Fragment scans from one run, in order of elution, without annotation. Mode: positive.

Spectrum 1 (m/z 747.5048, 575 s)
**dominant (above 33% of base peak)** 747.505
**intermediate (8-33%)** 184.052 / 491.258 / 497.304
**minor (below 8%)** 96.994 / 121.074 / 123.089 / 135.091 / 147.092 / 161.106 / 185.021 / 185.055 / 186.057 / 239.220 / 313.261 / 359.247 / 371.175 / 383.360 / 389.185 / 492.263 / 498.310 / 499.307 / 579.431 / 690.512 / 744.550 / 745.507 / 745.533 / 745.581

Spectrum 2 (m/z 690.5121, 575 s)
**dominant (above 33% of base peak)** 690.512
**intermediate (8-33%)** 374.295 / 438.296 / 626.512 / 627.518
**minor (below 8%)** 152.043 / 275.183 / 325.205 / 325.263 / 371.208 / 375.298 / 376.309 / 383.210 / 385.223 / 439.298 / 440.298 / 441.302 / 469.397 / 490.455 / 555.475 / 610.515 / 627.456 / 628.513 / 629.453 / 629.519 / 630.457 / 687.477 / 688.484

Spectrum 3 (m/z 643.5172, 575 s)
**dominant (above 33% of base peak)** 262.237 / 500.480 / 518.490 / 519.494
**intermediate (8-33%)** 263.243 / 264.253 / 280.249 / 501.483 / 502.492 / 520.504 / 640.461 / 641.471
**minor (below 8%)** 245.210 / 256.250 / 281.251 / 303.143 / 325.203 / 339.184 / 341.198 / 343.215 / 357.194 / 357.228 / 385.226 / 503.497 / 521.510 / 581.452 / 585.448 / 625.506

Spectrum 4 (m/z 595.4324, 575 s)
**dominant (above 33% of base peak)** 593.417 / 595.433
**intermediate (8-33%)** 337.166 / 339.183 / 341.198
**minor (below 8%)** 121.073 / 135.089 / 147.094 / 149.072 / 159.093 / 161.108 / 273.130 / 299.188 / 310.298 / 323.184 / 324.191 / 325.202 / 338.170 / 340.186 / 342.200 / 343.213 / 427.311 / 563.404 / 577.418 / 579.429 / 592.445 / 592.677 / 593.484

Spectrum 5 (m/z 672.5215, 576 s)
**dominant (above 33% of base peak)** 108.017 / 151.050 / 261.095 / 352.311 / 353.314 / 355.215 / 416.274 / 609.449 / 669.478 / 670.483
**intermediate (8-33%)** 168.079 / 262.099 / 262.236 / 341.198 / 354.317 / 356.217 / 369.196 / 388.197 / 417.266 / 417.316 / 418.229 / 418.314 / 548.539 / 610.455 / 611.456 / 612.467 / 613.443 / 669.973

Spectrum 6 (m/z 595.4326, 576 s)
**dominant (above 33% of base peak)** 339.182 / 593.417 / 595.432
**intermediate (8-33%)** 337.167 / 340.186 / 341.197
**minor (below 8%)** 147.091 / 159.053 / 321.171 / 323.186 / 324.191 / 325.202 / 338.171 / 342.200 / 343.215 / 427.310 / 441.331 / 475.370 / 563.405 / 577.419 / 592.435 / 592.674 / 593.491

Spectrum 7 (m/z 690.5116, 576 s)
**dominant (above 33% of base peak)** 438.295 / 626.513 / 690.511
**intermediate (8-33%)** 374.296 / 385.228 / 439.301 / 627.519 / 687.478 / 688.477
**minor (below 8%)** 151.050 / 168.077 / 169.974 / 317.160 / 325.260 / 347.250 / 357.233 / 371.209 / 375.298 / 383.212 / 386.227 / 431.234 / 440.300 / 490.459 / 627.454 / 628.523 / 629.471 / 631.476 / 688.585

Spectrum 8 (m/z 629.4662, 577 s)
**dominant (above 33% of base peak)** 627.445 / 629.467
**intermediate (8-33%)** 323.186 / 325.202 / 371.211 / 373.226 / 569.452 / 570.454 / 626.442 / 626.536
**minor (below 8%)** 313.200 / 317.161 / 324.190 / 326.206 / 327.217 / 341.198 / 343.213 / 372.216 / 374.229 / 567.435 / 627.532

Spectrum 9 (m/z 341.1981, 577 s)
**dominant (above 33% of base peak)** 341.198
**intermediate (8-33%)** 339.182
**minor (below 8%)** 121.040 / 135.052 / 137.064 / 157.078 / 169.079 / 237.090 / 282.301 / 296.325 / 301.154 / 339.133 / 339.328

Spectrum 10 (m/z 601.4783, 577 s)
**dominant (above 33% of base peak)** 599.463 / 601.475
**intermediate (8-33%)** 343.212 / 598.452
**minor (below 8%)** 341.199 / 342.201 / 344.218 / 345.229 / 475.371 / 543.435

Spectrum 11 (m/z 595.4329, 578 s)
**dominant (above 33% of base peak)** 339.183 / 595.433
**intermediate (8-33%)** 337.167 / 340.186 / 593.418
**minor (below 8%)** 323.187 / 338.171 / 341.198 / 342.200 / 343.214 / 592.436 / 593.496

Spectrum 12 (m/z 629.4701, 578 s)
**dominant (above 33% of base peak)** 627.446 / 629.471
**intermediate (8-33%)** 323.185 / 325.203 / 371.209 / 373.226 / 569.452 / 626.441 / 626.535
**minor (below 8%)** 324.191 / 326.206 / 327.218 / 341.201 / 343.214 / 357.195 / 372.216 / 374.229 / 375.215 / 567.441 / 570.455

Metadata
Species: Sarcophyton glaucum
Acquired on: maXis
Method: C18 reverse phase, ESI positive, maXis
Strain: S. glaucum clade F
Setting: Short Drop-Off
Extract: dichloromethane-methanol (1:1)
Latitude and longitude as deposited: 7.27 N, 134.53 E
Material: soft coral crude extract
Title: Sarcophyton coral samples from Palau
